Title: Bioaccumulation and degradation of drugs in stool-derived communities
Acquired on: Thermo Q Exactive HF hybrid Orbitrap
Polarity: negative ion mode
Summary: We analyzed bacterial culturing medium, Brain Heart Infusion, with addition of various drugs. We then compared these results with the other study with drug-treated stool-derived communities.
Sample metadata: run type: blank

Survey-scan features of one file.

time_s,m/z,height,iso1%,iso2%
69,294.8308,2.8e4,-,-
69,171.0295,1.2e5,-,-
69,192.9926,3.7e4,-,-
69,201.1242,3.3e4,-,-
69,349.0305,3.3e4,-,-
69,144.0408,2.4e4,-,-
69,156.0297,2.2e4,-,-
70,113.0076,1.6e5,-,-
70,112.9635,1.5e5,-,-
70,158.9382,4.3e4,-,-
70,163.8968,4.3e4,-,-
70,295.0207,4.2e4,-,-
70,104.0062,4.0e4,-,-
70,238.9949,3.9e4,-,-
70,227.8684,3.7e4,-,-
70,118.0403,3.0e4,-,-
70,192.0227,2.9e4,-,-
70,130.9567,2.8e4,-,-
70,153.0551,2.5e4,-,-
70,270.9161,4.4e4,-,-
70,229.0717,3.5e4,-,-
70,334.9974,3.5e4,-,-
70,347.0160,3.3e4,-,-
70,212.9105,3.0e4,-,-
70,353.0051,2.9e4,-,-
70,174.9258,2.6e4,-,-
70,197.0024,2.4e4,-,-
70,240.8553,4.1e4,-,-
70,609.5583,3.4e4,-,-
70,399.0462,3.0e4,-,-
70,348.8590,2.9e4,-,-
70,200.0337,2.8e4,-,-
70,331.0030,2.7e4,-,-
70,235.9083,2.4e4,-,-
71,202.9282,1.5e5,-,-
71,113.0060,1.5e5,-,-
71,185.9258,7.9e4,-,-
71,243.9317,6.5e4,-,-
71,192.8993,1.1e5,-,-
71,221.9027,5.4e4,-,-
71,124.9543,3.4e4,-,-
71,175.0607,1.6e5,-,-
71,437.0239,3.9e4,-,-
71,329.0247,3.1e4,-,-
71,100.9520,2.8e4,-,-
71,126.0302,2.4e4,-,-
72,463.0226,3.3e4,-,-
72,339.0264,2.8e4,-,-
72,182.0063,2.8e4,-,-
72,252.9941,2.7e4,-,-
72,377.0442,2.6e4,-,-
72,329.0434,2.6e4,-,-
72,357.0182,2.6e4,-,-
72,245.0237,3.6e4,-,-
72,278.1877,3.0e4,-,-
72,359.0164,2.5e4,-,-
72,152.0347,2.5e4,-,-
73,194.8964,3.7e4,-,-
73,143.0707,3.2e4,-,-
73,185.8652,2.5e4,-,-
73,473.2824,2.3e4,-,-
73,105.0176,3.8e4,-,-
73,231.0071,3.8e4,-,-
73,190.9321,3.4e4,-,-
73,119.0243,3.1e4,-,-
73,298.9432,3.0e4,-,-
73,333.0006,2.8e4,-,-
73,210.9997,5.7e4,-,-
73,180.0273,3.5e4,-,-
73,419.0161,3.4e4,-,-
73,197.0025,2.8e4,-,-
73,103.0221,2.4e4,-,-
73,215.0561,2.4e4,-,-
74,145.9302,3.2e4,-,-
74,82.9533,2.8e4,-,-
74,325.0308,3.5e4,-,-
74,237.0160,3.4e4,-,-
74,383.0345,3.2e4,-,-
74,94.0290,3.1e4,-,-
74,365.0071,2.7e4,-,-
74,427.0218,2.6e4,-,-
74,433.0486,3.7e4,-,-
74,326.1879,3.6e4,-,-
74,377.0241,3.0e4,-,-
74,105.0179,3.0e4,-,-
74,320.9992,2.7e4,-,-
74,100.9143,2.3e4,-,-
74,137.0237,8.4e4,-,-
74,191.9281,4.0e4,-,-
74,401.0060,3.5e4,-,-
74,215.0136,3.0e4,-,-
74,397.0135,2.9e4,-,-
74,229.0718,2.8e4,-,-
74,431.0523,2.3e4,-,-
74,348.8589,2.2e4,-,-
75,581.5268,3.8e4,-,-
75,192.0226,3.4e4,-,-
75,347.0162,3.1e4,-,-
75,202.9975,2.7e4,-,-
75,263.0348,2.5e4,-,-
75,197.8076,9.7e4,-,-
75,128.0091,6.0e4,-,-
75,114.9333,5.8e4,-,-
75,199.8047,4.9e4,-,-
75,275.9062,3.4e4,-,-
75,145.0075,3.1e4,-,-
75,130.9567,2.8e4,-,-
75,174.9257,2.8e4,-,-
75,333.0376,2.2e4,-,-
75,170.9437,4.9e4,-,-
75,121.0400,4.1e4,-,-
75,151.0007,3.5e4,-,-
75,158.8462,2.9e4,-,-
75,120.0560,2.5e4,-,-
75,267.0263,4.1e4,-,-
75,92.0246,4.1e4,-,-
75,183.0070,3.6e4,-,-
75,163.0206,3.0e4,-,-
75,465.0187,2.7e4,-,-
75,215.0561,2.7e4,-,-
76,294.8308,3.3e4,-,-
76,330.8072,2.8e4,-,-
76,200.0925,2.7e4,-,-
76,92.9272,2.6e4,-,-
76,289.8855,2.5e4,-,-
76,92.9191,4.1e4,-,-
76,375.8447,3.9e4,-,-
76,333.0547,2.8e4,-,-
76,255.8223,2.1e5,-,-
76,118.9261,3.3e4,-,-
76,279.8570,2.1e4,-,-
77,361.0120,3.5e4,-,-
77,407.0345,3.1e4,-,-
77,359.0161,2.9e4,-,-
77,391.0227,2.5e4,-,-
77,116.9201,1.4e5,-,-
77,295.0209,4.8e4,-,-
77,206.9884,3.5e4,-,-
77,329.0434,2.9e4,-,-
77,162.0166,2.8e4,-,-
77,213.8795,9.8e4,-,-
77,157.0500,9.6e4,-,-
77,609.5581,3.9e4,-,-
77,164.0159,3.9e4,-,-
77,357.0179,3.6e4,-,-
77,219.8452,3.5e4,-,-
77,433.0313,3.1e4,-,-
77,357.0378,3.1e4,-,-
77,359.0337,2.7e4,-,-
77,409.0506,2.4e4,-,-
77,335.8913,1.3e5,-,-
77,120.9899,3.8e4,-,-
77,123.0080,3.7e4,-,-
77,128.8773,3.7e4,-,-
77,156.0296,2.8e4,-,-
78,259.8164,8.3e4,-,-
78,215.8766,4.0e4,-,-
78,296.9990,3.9e4,-,-
78,185.0026,3.9e4,-,-
78,153.0551,3.6e4,-,-
78,383.0512,3.3e4,-,-
78,143.8645,2.6e4,-,-
78,233.9706,6.0e4,-,-
78,223.9084,5.6e4,-,-
78,281.0052,4.7e4,-,-
78,126.9043,4.0e4,-,-
78,199.0020,3.2e4,-,-
78,393.0189,3.1e4,-,-
78,298.9432,2.8e4,-,-
78,257.8193,2.1e5,-,-
78,293.0064,4.2e4,-,-
78,387.0104,4.2e4,-,-
78,242.9898,3.4e4,-,-
78,419.0161,3.2e4,-,-
78,248.9991,3.0e4,-,-
78,395.0155,2.9e4,-,-
78,141.0663,2.5e4,-,-
78,427.0220,2.3e4,-,-
78,141.0299,2.3e4,-,-
78,345.0180,4.0e4,-,-
78,150.0013,2.8e4,-,-
78,68.9843,2.5e4,-,-
79,230.8817,4.7e4,-,-
79,117.9183,4.5e4,-,-
79,202.9977,3.0e4,-,-
79,205.0088,9.4e4,-,-
79,145.0135,8.0e4,-,-
79,192.9926,4.0e4,-,-
79,451.0397,3.7e4,-,-
79,102.9311,3.4e4,-,-
79,377.0440,3.0e4,-,-
79,198.0180,2.8e4,-,-
79,134.0136,2.6e4,-,-
79,78.9180,2.5e4,-,-
79,184.9926,2.5e4,-,-
79,239.9031,8.7e4,-,-
79,150.0554,6.2e4,-,-
79,140.0346,4.3e4,-,-
79,433.0123,3.6e4,-,-
79,463.0224,3.0e4,-,-
79,82.0402,2.5e4,-,-
79,137.9906,2.5e4,-,-
80,477.0380,2.9e4,-,-
80,200.0336,2.8e4,-,-
80,449.0247,2.5e4,-,-
80,112.9812,1.0e5,-,-
80,163.0207,3.2e4,-,-
80,260.9166,2.6e4,-,-
80,317.8305,7.9e4,-,-
80,383.0152,5.4e4,-,-
80,235.0199,5.1e4,-,-
80,118.9237,3.7e4,-,-
80,461.0436,3.1e4,-,-
80,115.9429,2.8e4,-,-
80,144.0408,2.8e4,-,-
80,185.0025,4.0e4,-,-
80,164.0347,2.6e4,-,-
80,146.0246,2.6e4,-,-
81,173.0814,5.8e4,-,-
81,117.0549,5.2e4,-,-
81,106.0403,4.2e4,-,-
81,168.9914,3.7e4,-,-
81,289.8856,3.4e4,-,-
81,429.0198,3.1e4,-,-
81,161.0025,3.0e4,-,-
81,423.0291,2.6e4,-,-
81,177.9026,6.2e4,-,-
81,379.0400,4.7e4,-,-
81,212.9106,4.2e4,-,-
81,399.0461,2.8e4,-,-
81,137.0237,9.0e4,-,-
81,419.0332,4.4e4,-,-
81,389.0061,3.2e4,-,-
81,158.9869,3.0e4,-,-
81,197.0026,2.8e4,-,-
81,134.0135,2.2e4,-,-
81,203.0559,4.8e4,-,-
81,357.0183,3.7e4,-,-
81,196.0224,3.5e4,-,-
81,118.0403,3.3e4,-,-
81,431.0527,3.0e4,-,-
81,201.1241,2.8e4,-,-
81,473.2829,2.7e4,-,-
81,153.0162,2.7e4,-,-
82,99.9249,1.5e5,-,-
82,101.9329,1.3e5,-,-
82,449.0437,3.7e4,-,-
82,216.8768,3.5e4,-,-
82,361.0313,3.0e4,-,-
82,129.0298,8.0e4,-,-
82,221.0042,6.6e4,-,-
82,271.0016,5.4e4,-,-
82,119.9462,4.9e4,-,-
82,399.0274,4.4e4,-,-
82,325.0115,4.1e4,-,-
82,435.0279,3.5e4,-,-
82,385.0122,3.2e4,-,-
82,198.9540,3.0e4,-,-
82,92.9271,2.8e4,-,-
82,298.9431,2.7e4,-,-
82,219.0449,2.5e4,-,-
82,202.9977,2.5e4,-,-
82,212.9158,2.5e4,-,-
82,139.0005,2.9e4,-,-
82,137.9905,2.4e4,-,-
83,113.0059,1.6e5,-,-
83,178.9931,3.4e4,-,-
83,145.9301,3.3e4,-,-
83,119.0243,2.9e4,-,-
83,94.9798,6.1e4,-,-
83,431.0160,3.9e4,-,-
83,272.8831,3.7e4,-,-
83,425.0254,3.5e4,-,-
83,353.0055,3.3e4,-,-
83,277.0303,3.1e4,-,-
83,162.0166,3.0e4,-,-
83,299.0773,2.9e4,-,-
83,77.0035,2.9e4,-,-
83,146.9707,2.7e4,-,-
83,427.0221,2.5e4,-,-
83,145.9230,9.6e4,-,-
83,132.9227,8.4e4,-,-
83,222.9995,6.6e4,-,-
83,243.0065,4.0e4,-,-
83,174.9258,3.4e4,-,-
83,275.9062,2.6e4,-,-
83,437.0239,3.9e4,-,-
83,289.0289,3.8e4,-,-
83,100.9515,3.4e4,-,-
83,329.0057,3.4e4,-,-
83,357.0375,3.4e4,-,-
83,137.9860,3.1e4,-,-
83,279.8569,3.0e4,-,-
83,292.2036,2.9e4,-,-
83,355.0034,2.6e4,-,-
83,463.0225,2.5e4,-,-
84,213.0150,6.3e4,-,-
84,128.0092,4.8e4,-,-
84,128.8773,3.5e4,-,-
84,391.0227,3.4e4,-,-
84,187.0383,3.3e4,-,-
84,82.9533,3.1e4,-,-
84,247.0822,2.9e4,-,-
84,401.0062,3.1e4,-,-
84,228.9904,2.8e4,-,-
84,104.9531,2.8e4,-,-
84,294.8307,2.6e4,-,-
84,429.0370,4.4e4,-,-
84,377.0245,3.4e4,-,-
84,130.9567,3.0e4,-,-
84,609.5579,3.0e4,-,-
84,122.9748,2.9e4,-,-
84,433.0126,2.9e4,-,-
84,120.0559,2.8e4,-,-
84,100.9142,2.8e4,-,-
84,187.0020,2.6e4,-,-
84,201.0765,2.1e4,-,-
84,102.9311,3.6e4,-,-
84,197.0024,3.0e4,-,-
84,61.9785,3.0e4,-,-
84,421.0124,2.9e4,-,-
85,393.0190,4.0e4,-,-
85,336.9931,4.0e4,-,-
85,325.0306,3.6e4,-,-
85,112.0033,3.4e4,-,-
85,415.0406,2.8e4,-,-
85,395.0154,2.8e4,-,-
85,423.0083,2.3e4,-,-
85,142.9283,4.0e4,-,-
85,124.9543,3.4e4,-,-
85,196.0224,3.4e4,-,-
85,147.0057,2.4e4,-,-
85,407.0343,3.7e4,-,-
85,275.0142,2.9e4,-,-
85,118.9918,5.0e4,-,-
85,247.0199,3.7e4,-,-
85,479.0345,3.1e4,-,-
85,409.0499,2.5e4,-,-
85,126.0189,2.4e4,-,-
86,222.9834,5.4e4,-,-
86,403.0215,5.2e4,-,-
86,134.8939,4.2e4,-,-
86,334.9973,3.5e4,-,-
86,200.0336,3.4e4,-,-
86,363.0092,3.4e4,-,-
86,389.0252,3.3e4,-,-
86,272.8829,3.2e4,-,-
86,381.0358,3.2e4,-,-
86,373.0318,3.1e4,-,-
86,83.0242,3.0e4,-,-
86,391.0401,2.7e4,-,-
86,221.0817,4.6e4,-,-
86,269.0224,4.3e4,-,-
86,483.0463,3.0e4,-,-
86,469.0305,3.0e4,-,-
86,324.9931,3.0e4,-,-
86,181.0249,2.5e4,-,-
86,174.9258,3.7e4,-,-
86,581.5265,3.4e4,-,-
86,139.0005,3.0e4,-,-
87,90.9867,8.7e4,-,-
87,113.9255,6.9e4,-,-
87,340.2031,3.3e4,-,-
87,329.0249,3.1e4,-,-
87,451.0222,2.9e4,-,-
87,333.0547,2.5e4,-,-
87,138.0190,1.0e5,-,-
87,146.9867,7.7e4,-,-
87,303.0078,5.5e4,-,-
87,320.9992,3.4e4,-,-
87,463.0221,3.3e4,-,-
87,248.9991,3.2e4,-,-
87,94.0290,3.1e4,-,-
87,195.0072,2.6e4,-,-
87,242.1761,2.6e4,-,-
87,455.0153,2.5e4,-,-
87,137.9859,2.2e4,-,-
87,98.9383,7.0e4,-,-
87,353.0054,4.1e4,-,-
87,445.0317,4.0e4,-,-
87,327.8592,3.9e4,-,-
87,180.0272,3.4e4,-,-
87,215.0561,3.2e4,-,-
87,153.0161,3.1e4,-,-
87,215.0136,3.0e4,-,-
87,355.0035,2.8e4,-,-
87,141.0663,2.7e4,-,-
87,164.9963,2.7e4,-,-
87,92.9271,2.5e4,-,-
87,333.0004,2.5e4,-,-
87,123.0192,2.0e4,-,-
87,339.2001,1.1e5,-,-
87,375.8446,3.6e4,-,-
87,349.0494,3.6e4,-,-
87,164.0159,3.5e4,-,-
87,225.0155,3.2e4,-,-
87,294.8306,2.5e4,-,-
88,293.1761,8.3e4,-,-
88,299.0773,3.7e4,-,-
88,187.0383,2.9e4,-,-
